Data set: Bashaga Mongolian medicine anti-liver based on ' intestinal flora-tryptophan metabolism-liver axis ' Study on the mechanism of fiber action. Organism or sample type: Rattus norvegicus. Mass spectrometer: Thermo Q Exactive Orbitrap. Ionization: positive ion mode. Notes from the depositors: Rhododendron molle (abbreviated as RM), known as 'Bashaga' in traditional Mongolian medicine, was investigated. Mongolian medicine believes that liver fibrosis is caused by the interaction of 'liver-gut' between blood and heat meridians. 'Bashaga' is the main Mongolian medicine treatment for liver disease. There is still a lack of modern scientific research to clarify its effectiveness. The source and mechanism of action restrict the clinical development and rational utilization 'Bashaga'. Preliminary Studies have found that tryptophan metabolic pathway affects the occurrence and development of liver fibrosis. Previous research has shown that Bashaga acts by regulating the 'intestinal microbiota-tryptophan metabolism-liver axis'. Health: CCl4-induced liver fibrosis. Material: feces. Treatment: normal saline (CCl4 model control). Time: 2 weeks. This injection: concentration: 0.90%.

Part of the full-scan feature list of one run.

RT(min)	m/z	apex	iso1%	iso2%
0.07	131.9300	9.7e5	-	-
0.07	149.9406	9.5e5	-	-
0.07	199.9756	7.0e5	-	-
0.07	172.9566	5.5e5	-	-
0.07	270.8869	1.4e5	-	-
0.11	176.9596	1.2e6	-	-
0.11	270.3157	1.5e5	-	-
0.47	111.9688	8.0e5	-	-
0.47	427.3575	1.3e5	-	-
0.76	130.1593	1.2e6	-	-
0.76	111.9688	8.6e5	-	-
0.76	201.2408	2.9e5	-	-
0.76	441.3732	1.7e5	-	-
0.83	155.9749	1.1e6	-	-
0.83	178.9909	4.7e5	-	-
0.87	139.9824	5.1e5	-	-
0.87	141.9536	2.3e5	-	-
0.87	159.9626	1.7e5	-	-
0.97	112.1125	1.7e6	-	-
0.97	235.9739	1.2e6	-	-
0.97	217.0047	1.0e6	-	-
0.97	251.9516	8.2e5	-	-
0.97	149.0296	7.8e5	-	-
0.97	204.9283	4.3e5	-	-
0.97	119.0306	4.2e5	-	-
0.97	230.9279	3.9e5	-	-
0.97	317.9007	3.5e5	-	-
0.97	145.0348	3.4e5	-	-
1.00	288.9559	2.3e6	-	-
1.00	287.9593	2.2e6	-	-
1.00	141.0511	2.0e6	-	-
1.00	401.9400	2.0e6	-	-
1.00	214.9178	2.0e6	-	-
1.00	222.9789	2.0e6	-	-
1.00	416.9167	2.0e6	-	-
1.00	302.9362	1.9e6	-	-
1.00	114.9880	1.9e6	-	-
1.00	142.0352	1.9e6	-	-
1.00	304.9691	1.7e6	-	-
1.00	330.9312	1.7e6	-	-
1.00	261.0055	1.6e6	30	35
1.00	232.9285	1.5e6	-	-
1.00	240.9530	1.5e6	-	-
1.00	248.9006	1.5e6	-	-
1.00	258.9899	1.4e6	-	-
1.00	258.9636	1.3e6	-	-
1.00	245.9949	1.2e6	-	-
1.00	120.9812	1.1e6	-	-
1.00	174.0249	1.1e6	-	-
1.00	263.0101	1.1e6	-	-
1.00	167.0130	1.1e6	-	-
1.00	284.9255	1.1e6	-	-
1.00	382.9283	7.8e5	-	-
1.00	149.9531	7.4e5	-	-
1.00	214.0050	7.0e5	-	-
1.00	162.9939	6.9e5	-	-
1.00	129.9793	6.3e5	-	-
1.00	259.9750	6.1e5	-	-
1.00	470.9117	5.6e5	-	-
1.00	260.0104	5.6e5	-	-
1.00	246.9786	5.3e5	-	-
1.00	259.9647	5.1e5	-	-
1.00	272.9029	4.6e5	-	-
1.00	242.9508	4.4e5	-	-
1.00	204.9684	4.4e5	-	-
1.00	188.9558	4.1e5	-	-
1.00	108.9618	4.1e5	-	-
1.00	238.1550	4.1e5	-	-
1.00	271.9165	3.9e5	-	-
1.00	385.8755	3.7e5	-	-
1.00	156.0506	3.5e5	-	-
1.00	214.9125	3.5e5	-	-
1.00	119.0194	1.9e5	-	-
1.04	128.0147	1.8e6	-	-
1.04	110.0051	9.7e5	-	-
1.04	230.8900	8.8e5	-	-
1.04	131.1294	6.8e5	-	-
1.04	109.0766	5.7e5	-	-
1.04	162.0075	5.1e5	-	-
1.04	133.0347	4.5e5	-	-
1.04	110.0041	4.5e5	-	-
1.04	170.0412	4.4e5	-	-
1.04	233.9410	4.1e5	-	-
1.04	274.9673	3.9e5	-	-
1.04	130.1229	3.8e5	-	-
1.04	266.9112	3.3e5	-	-
1.04	147.1494	3.3e5	-	-
1.04	296.9657	3.0e5	-	-
1.07	215.0880	7.0e5	-	-
1.07	324.2130	3.2e5	-	-
1.07	301.1413	3.2e5	-	-
1.07	158.1654	2.8e5	-	-
1.07	228.6138	2.5e5	-	-
1.07	245.2337	1.8e5	-	-
1.07	290.9144	1.7e5	-	-
1.11	227.1158	1.4e6	-	-
1.11	174.1604	1.2e6	-	-
1.11	239.1504	1.1e6	-	-
1.11	317.1152	8.7e5	-	-
1.11	168.0770	8.3e5	-	-
1.11	237.9074	4.1e5	-	-
1.11	141.9131	1.8e5	-	-
1.14	171.1494	2.2e6	-	-
1.14	156.0770	2.1e6	8	-
1.14	309.1658	1.3e6	13	-
1.14	139.9149	1.2e6	-	-
1.14	156.1498	1.1e6	-	-
1.14	110.0718	4.1e5	-	-
1.14	170.0928	3.6e5	-	-
1.14	191.1393	2.4e5	-	-
1.18	182.0927	1.3e6	-	-
1.22	112.8962	1.3e6	-	-
1.22	392.1665	1.2e6	-	-
1.22	106.0504	1.2e6	-	-
1.22	124.0431	4.5e5	-	-
1.22	288.1193	3.2e5	-	-
1.22	318.1299	2.7e5	-	-
1.25	189.1349	2.1e6	-	-
1.25	273.1447	2.1e6	11	-
1.25	131.9301	2.0e6	-	-
1.25	249.0458	1.9e6	-	-
1.25	187.1444	1.8e6	-	-
1.25	134.0451	1.6e6	-	-
1.25	291.1553	1.4e6	-	-
1.25	149.9406	1.4e6	-	-
1.25	262.0495	1.3e6	-	-
1.25	210.0876	1.2e6	-	-
1.25	105.1109	1.2e6	-	-
1.25	175.1444	1.1e6	-	-
1.25	265.0233	8.9e5	-	-
1.25	303.1554	7.9e5	-	-
1.25	266.1600	7.6e5	-	-
1.25	304.1506	7.3e5	-	-
1.25	293.1708	6.6e5	-	-
1.25	230.1866	6.5e5	-	-
1.25	252.1346	6.5e5	-	-
1.25	151.9377	6.3e5	-	-
1.25	272.1242	5.9e5	-	-
1.25	133.9272	5.8e5	-	-
1.25	172.9567	5.7e5	-	-
1.25	302.1349	5.4e5	-	-
1.25	255.1454	5.1e5	-	-
1.25	272.1971	5.0e5	-	-
1.25	286.1763	5.0e5	-	-
1.25	216.0635	4.2e5	-	-
1.25	222.1346	4.0e5	-	-
1.25	194.1390	3.9e5	-	-
1.25	337.1718	3.8e5	-	-
1.25	246.1564	3.8e5	-	-
1.25	290.2076	3.5e5	-	-
1.25	240.0982	3.2e5	-	-
1.25	244.1295	3.0e5	-	-
1.25	242.1864	2.9e5	-	-
1.25	131.0819	2.9e5	-	-
1.25	234.1086	2.9e5	-	-
1.25	134.1179	2.7e5	-	-
1.25	349.1608	2.6e5	-	-
1.25	336.1402	2.6e5	-	-
1.25	136.0971	2.4e5	-	-
1.29	294.0034	2.0e6	-	-
1.29	249.1269	1.9e6	-	-
1.29	169.0974	1.8e6	-	-
1.29	132.0658	1.7e6	-	-
1.29	152.0709	1.6e6	-	-
1.29	258.1103	1.6e6	-	-
1.29	200.1760	1.5e6	-	-
1.29	260.1971	1.5e6	-	-
1.29	272.9637	1.4e6	-	-
1.29	239.1391	1.4e6	-	-
1.29	180.0869	1.4e6	-	-
1.29	302.1712	1.3e6	-	-
1.29	198.0853	1.3e6	-	-
1.29	199.0253	1.3e6	-	-
1.29	200.0444	1.3e6	-	-
1.29	237.9566	1.1e6	-	-
1.29	233.0635	1.0e6	-	-
1.29	275.1603	9.9e5	23	-
1.29	224.1131	9.8e5	-	-
1.29	208.0306	9.4e5	-	-
1.29	262.1400	8.9e5	-	-
1.29	233.9824	8.7e5	-	-
1.29	249.0376	8.3e5	-	-
1.29	328.1869	8.2e5	-	-
1.29	305.1248	7.7e5	-	-
1.29	333.1657	7.4e5	-	-
1.29	192.1233	7.4e5	-	-
1.29	194.1027	6.9e5	-	-
1.29	204.0979	6.2e5	-	-
1.29	134.0603	5.7e5	-	-
1.29	215.9719	5.5e5	-	-
1.29	234.0975	5.4e5	-	-
1.29	316.1029	5.4e5	-	-
1.29	252.1080	5.3e5	-	-
1.29	196.1084	5.3e5	-	-
1.29	315.1552	5.1e5	-	-
1.29	261.1447	5.1e5	-	-
1.29	253.0008	4.9e5	-	-
1.29	167.0818	4.9e5	-	-
1.29	177.0873	4.7e5	-	-
1.29	279.0005	4.7e5	-	-
1.29	220.9746	4.6e5	-	-
1.29	230.0776	4.6e5	-	-
1.29	143.0192	4.0e5	-	-
1.29	262.9851	3.9e5	-	-
1.29	286.1400	3.6e5	-	-
1.29	229.1185	3.6e5	-	-
1.29	214.1188	3.3e5	-	-
1.29	259.1655	3.3e5	-	-
1.29	383.1239	3.2e5	-	-
1.29	273.1197	2.9e5	-	-
1.29	296.1345	2.8e5	-	-
1.29	167.9746	2.8e5	-	-
1.29	263.1603	2.6e5	-	-
1.29	120.1023	2.4e5	-	-
1.29	263.0877	2.4e5	-	-
1.29	333.1769	2.3e5	-	-
1.29	218.1501	2.1e5	-	-
1.29	238.0923	1.8e5	-	-
1.32	234.9903	1.7e6	-	-
1.32	421.0198	1.7e6	-	-
1.32	134.0814	1.6e6	-	-
1.32	295.0116	1.5e6	-	-
1.32	208.1182	1.3e6	-	-
1.32	260.0534	1.3e6	-	-
1.32	132.9586	1.2e6	-	-
1.32	206.1389	1.2e6	-	-
1.32	298.0969	1.0e6	-	-
1.32	218.1026	1.0e6	-	-
1.32	113.0715	9.5e5	-	-
1.32	220.0819	8.6e5	-	-
1.32	215.1029	8.5e5	-	-
1.32	355.0326	8.5e5	-	-
1.32	236.1494	8.4e5	-	-
1.32	166.0535	8.2e5	-	-
1.32	144.6180	7.0e5	-	-
1.32	229.1549	4.9e5	-	-
1.32	216.9797	4.7e5	-	-
1.32	308.1344	4.7e5	-	-
1.32	245.0770	4.6e5	-	-
1.32	314.1347	4.5e5	-	-
1.32	290.0872	4.3e5	-	-
1.32	230.1024	4.1e5	-	-
1.32	238.1288	3.9e5	-	-
1.32	177.0504	3.8e5	-	-
1.32	185.9613	3.6e5	-	-
1.32	543.1326	3.6e5	-	-
1.32	259.1292	3.3e5	-	-
1.32	114.0554	3.3e5	-	-
1.32	332.1453	3.1e5	-	-
1.32	326.1447	2.8e5	-	-
1.32	257.1244	2.6e5	-	-
1.32	210.0974	2.4e5	-	-
1.32	136.0620	2.2e5	-	-
1.32	276.1921	2.1e5	-	-
1.35	176.1284	2.2e6	-	-
1.35	144.0480	1.7e6	-	-
1.35	233.1611	1.5e6	-	-
1.35	240.9563	1.4e6	-	-
1.35	263.9931	1.4e6	-	-
1.35	193.0254	1.1e6	-	-
1.35	185.0391	9.0e5	-	-
1.35	202.0713	8.5e5	-	-
1.35	325.0220	7.6e5	-	-
1.35	219.0351	6.8e5	-	-
1.35	133.0598	6.8e5	-	-
1.35	238.1553	5.2e5	-	-
1.35	129.0662	3.2e5	-	-
1.35	173.9614	2.5e5	-	-
1.35	139.0393	2.2e5	-	-
1.39	173.0424	2.2e6	-	-
1.39	274.0516	2.0e6	-	-
1.39	289.0571	1.9e6	-	-
1.39	310.1136	1.8e6	-	-
1.39	186.9691	1.7e6	-	-
1.39	433.0201	1.7e6	-	-
1.39	164.9848	1.7e6	-	-
1.39	162.0763	1.5e6	-	-
1.39	117.1027	1.5e6	-	-
1.39	206.9953	1.5e6	-	-
1.39	146.0814	1.4e6	-	-
1.39	174.0764	1.4e6	-	-
1.39	277.0008	1.2e6	-	-
1.39	291.1376	1.1e6	27	27
1.39	115.0394	1.0e6	-	-
1.39	297.1448	9.9e5	-	-
1.39	221.1134	9.7e5	-	-
1.39	204.9797	9.4e5	-	-
1.39	203.1028	9.0e5	-	-
1.39	174.0223	9.0e5	-	-
1.39	342.1399	9.0e5	-	-
1.39	280.0516	8.8e5	-	-
1.39	185.1651	8.3e5	-	-
1.39	104.0712	8.2e5	-	-
1.39	235.0927	7.4e5	-	-
1.39	216.1234	7.0e5	-	-
1.39	338.1825	6.4e5	-	-
1.39	192.0869	6.4e5	-	-
1.39	133.0498	6.3e5	-	-
1.39	144.9586	6.0e5	-	-
1.39	168.0869	5.8e5	-	-
1.39	236.1132	5.7e5	-	-
1.39	402.1626	5.5e5	-	-
1.39	262.1036	5.4e5	-	-
1.39	198.9691	5.4e5	-	-
1.39	248.1243	5.3e5	-	-
1.39	490.1771	5.3e5	-	-
1.39	282.1187	5.3e5	-	-
1.39	189.0872	5.1e5	-	-
1.39	154.9668	5.1e5	-	-
1.39	252.9853	5.0e5	-	-
1.39	277.1397	4.6e5	-	-
1.39	203.9719	4.3e5	-	-
1.39	274.2125	4.1e5	-	-
1.39	213.1236	4.1e5	-	-
1.39	307.0114	3.9e5	-	-
1.39	246.0062	3.8e5	-	-
1.39	118.1231	3.6e5	-	-
1.39	262.0925	2.9e5	-	-
1.39	214.0825	2.9e5	-	-
1.39	113.0238	2.4e5	-	-
1.39	246.9902	2.1e5	-	-
1.39	323.1451	2.0e5	-	-
1.39	211.0604	1.8e5	-	-
1.42	244.0794	2.2e6	-	-
1.42	144.0658	2.1e6	-	-
1.42	127.0393	1.8e6	-	-
1.42	168.0658	1.8e6	-	-
1.42	163.0603	1.5e6	-	-
1.42	266.0655	1.4e6	-	-
1.42	126.0553	1.4e6	-	-
1.42	266.1237	1.3e6	-	-
1.42	292.1030	1.3e6	-	-
1.42	397.0431	1.0e6	-	-
1.42	113.0003	9.2e5	-	-
1.42	205.0822	8.6e5	-	-
1.42	337.0218	7.4e5	-	-
1.42	133.0992	6.8e5	-	-
1.42	268.1660	6.8e5	-	-
1.42	322.0221	6.3e5	-	-
1.42	300.1291	6.1e5	-	-
1.42	154.0843	6.0e5	-	-
1.42	276.0167	5.3e5	-	-
1.42	374.1561	5.0e5	-	-
1.42	383.0275	5.0e5	-	-
1.42	232.9745	4.9e5	-	-
1.42	275.9932	4.7e5	-	-
1.42	276.1557	4.5e5	-	-
1.42	215.9956	4.4e5	-	-
1.42	109.0289	4.0e5	-	-
1.42	361.0780	3.7e5	-	-
1.42	264.1081	3.3e5	-	-
1.42	258.0063	2.9e5	-	-
1.42	200.1032	2.4e5	-	-
1.46	188.0920	1.1e6	-	-
1.46	157.0610	1.0e6	-	-
1.46	259.1403	9.6e5	-	-
1.46	321.1295	8.0e5	-	-
1.46	303.1665	7.7e5	-	-
1.46	250.1290	6.8e5	-	-
1.46	248.1132	6.7e5	-	-
1.46	241.1296	6.6e5	-	-
1.46	280.1392	6.4e5	-	-
1.46	220.1182	5.9e5	-	-
1.46	186.0876	5.8e5	-	-
1.46	158.0814	5.4e5	-	-
1.46	330.1398	5.1e5	-	-
1.46	451.1100	5.1e5	-	-
1.46	187.0716	4.9e5	-	-
1.46	231.0978	4.8e5	-	-
1.46	129.1026	4.8e5	-	-
1.46	172.0970	4.8e5	-	-
1.46	295.1029	4.7e5	-	-
1.46	228.0981	4.2e5	-	-
1.46	254.1138	4.1e5	-	-
1.46	432.1718	4.0e5	-	-
1.46	191.1029	4.0e5	-	-
1.46	232.0932	3.9e5	-	-
1.46	233.1497	3.6e5	-	-
1.46	217.0823	3.6e5	-	-
1.46	291.1188	3.5e5	-	-
1.46	242.1138	3.5e5	-	-
1.46	265.0923	2.9e5	-	-
1.46	256.1293	2.8e5	-	-
1.46	216.0870	2.7e5	-	-
1.46	299.1353	2.7e5	-	-
1.46	157.0975	2.3e5	-	-
1.49	202.0824	2.1e6	-	-
1.49	276.1193	2.1e6	-	-
1.49	219.0978	2.1e6	-	-
1.49	246.1087	1.7e6	-	-
1.49	243.1705	1.7e6	-	-
1.49	190.1076	1.7e6	-	-
1.49	231.1706	1.6e6	-	-
1.49	301.1508	1.4e6	-	-
1.49	303.1189	1.4e6	-	-
1.49	114.0667	1.4e6	-	-
1.49	175.1080	1.4e6	-	-
1.49	154.0500	1.3e6	-	-
1.49	131.1182	1.3e6	-	-
1.49	227.1141	1.2e6	-	-
